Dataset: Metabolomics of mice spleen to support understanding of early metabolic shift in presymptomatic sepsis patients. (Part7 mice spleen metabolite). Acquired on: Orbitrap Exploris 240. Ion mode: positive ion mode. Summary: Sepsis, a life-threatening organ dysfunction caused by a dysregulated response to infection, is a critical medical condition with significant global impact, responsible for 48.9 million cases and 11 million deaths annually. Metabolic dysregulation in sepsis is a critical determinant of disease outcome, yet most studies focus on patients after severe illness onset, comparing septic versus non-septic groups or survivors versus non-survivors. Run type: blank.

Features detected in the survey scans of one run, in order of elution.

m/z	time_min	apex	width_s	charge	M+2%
298.877	8.61	1.4e5	44	-	-
131.961	8.61	1.0e5	43	-	-
520.333	8.61	8.5e4	9	-	-
175.090	8.61	7.6e4	21	-	-
499.314	8.61	7.4e4	11	-	-
249.206	8.61	7.3e4	9	-	-
704.009	8.62	1.2e5	15	-	-
190.077	8.62	1.1e5	29	-	-
468.389	8.62	7.0e4	7	-	-
251.164	8.62	6.9e4	10	-	-
139.075	8.62	6.9e4	13	-	-
518.812	8.62	6.5e4	10	-	-
67.054	8.62	5.7e4	6	-	-
698.264	8.63	2.5e5	59	1	-
90.091	8.63	1.2e5	52	-	-
267.268	8.63	8.5e4	24	-	-
347.125	8.63	7.6e4	5	-	-
247.167	8.64	2.2e5	3	-	-
72.044	8.64	9.1e4	21	-	-
337.247	8.66	1.6e5	5	-	-
255.123	8.66	1.4e5	3	-	-
233.190	8.66	1.2e5	5	-	-
199.126	8.66	9.4e4	20	-	-
332.860	8.66	7.7e4	5	-	-
528.768	8.66	6.1e4	5	-	-
101.060	8.67	3.4e5	4	-	-
316.321	8.67	2.2e5	3	-	-
100.112	8.67	9.9e4	22	-	-
125.096	8.67	8.4e4	20	-	-
144.066	8.67	6.8e4	7	-	-
111.080	8.67	6.7e4	6	-	-
354.270	8.67	6.6e4	10	-	-
323.222	8.68	1.3e5	3	-	-
427.267	8.68	9.0e4	22	-	-
287.269	8.68	7.7e4	8	-	-
298.207	8.69	9.6e4	19	-	-
315.253	8.70	3.4e5	3	-	-
163.148	8.70	1.2e5	11	-	-
187.133	8.70	8.0e4	3	-	-
143.070	8.70	6.7e4	5	-	-
181.159	8.71	1.9e5	5	-	-
183.138	8.71	8.9e4	3	-	-
215.126	8.71	7.3e4	9	-	-
364.834	8.72	7.1e4	20	-	-
219.174	8.73	3.1e5	7	-	-
221.190	8.73	1.2e5	11	-	-
600.698	8.73	7.1e4	10	-	-
186.185	8.74	2.0e5	3	-	-
288.253	8.74	1.4e5	3	-	-
291.195	8.74	7.8e4	3	-	-
290.926	8.74	6.3e4	8	-	-
163.075	8.75	3.3e5	5	-	-
239.200	8.75	1.1e5	24	-	-
200.128	8.75	8.5e4	4	-	-
279.204	8.77	3.8e5	3	-	-
177.127	8.77	3.3e5	4	-	-
98.984	8.77	3.2e5	3	-	-
353.266	8.77	3.1e5	61	-	-
211.109	8.77	2.7e5	3	-	-
332.292	8.77	2.0e5	3	-	-
155.047	8.77	1.7e5	4	-	-
683.294	8.77	1.7e5	59	-	-
553.407	8.77	1.6e5	14	-	-
193.122	8.77	1.4e5	5	-	-
176.119	8.77	1.2e5	3	-	-
366.865	8.77	1.0e5	30	-	-
97.101	8.77	8.7e4	4	-	-
282.883	8.77	8.2e4	22	-	-
258.279	8.78	1.5e5	3	-	-
322.952	8.78	1.2e5	24	-	-
378.813	8.78	9.7e4	30	-	-
269.211	8.79	2.4e5	6	-	-
681.997	8.79	1.9e5	9	-	-
228.232	8.79	1.3e5	28	-	-
394.303	8.80	3.0e5	3	-	-
146.974	8.80	2.2e5	7	-	-
635.152	8.80	1.8e5	5	-	-
371.315	8.80	1.8e5	59	-	-
603.214	8.80	1.7e5	4	-	-
299.258	8.80	1.3e5	47	-	-
565.354	8.80	1.2e5	16	-	-
294.920	8.80	9.2e4	10	-	-
613.169	8.81	3.9e5	4	1	-
513.245	8.81	3.8e5	3	-	-
824.627	8.81	3.8e5	3	-	-
497.272	8.81	3.4e5	3	-	-
427.327	8.81	2.6e5	3	-	-
499.264	8.81	2.4e5	3	-	-
498.258	8.81	2.0e5	3	-	-
609.379	8.81	1.9e5	5	-	-
308.900	8.81	1.8e5	83	-	-
333.300	8.81	1.7e5	24	-	-
432.280	8.81	1.5e5	65	-	-
385.637	8.81	1.5e5	9	-	-
243.195	8.81	1.4e5	15	-	-
520.333	8.81	1.1e5	9	-	-
413.320	8.82	4.0e5	3	-	-
474.354	8.82	3.9e5	4	-	-
271.238	8.82	2.9e5	4	-	-
176.972	8.82	1.2e5	51	-	-
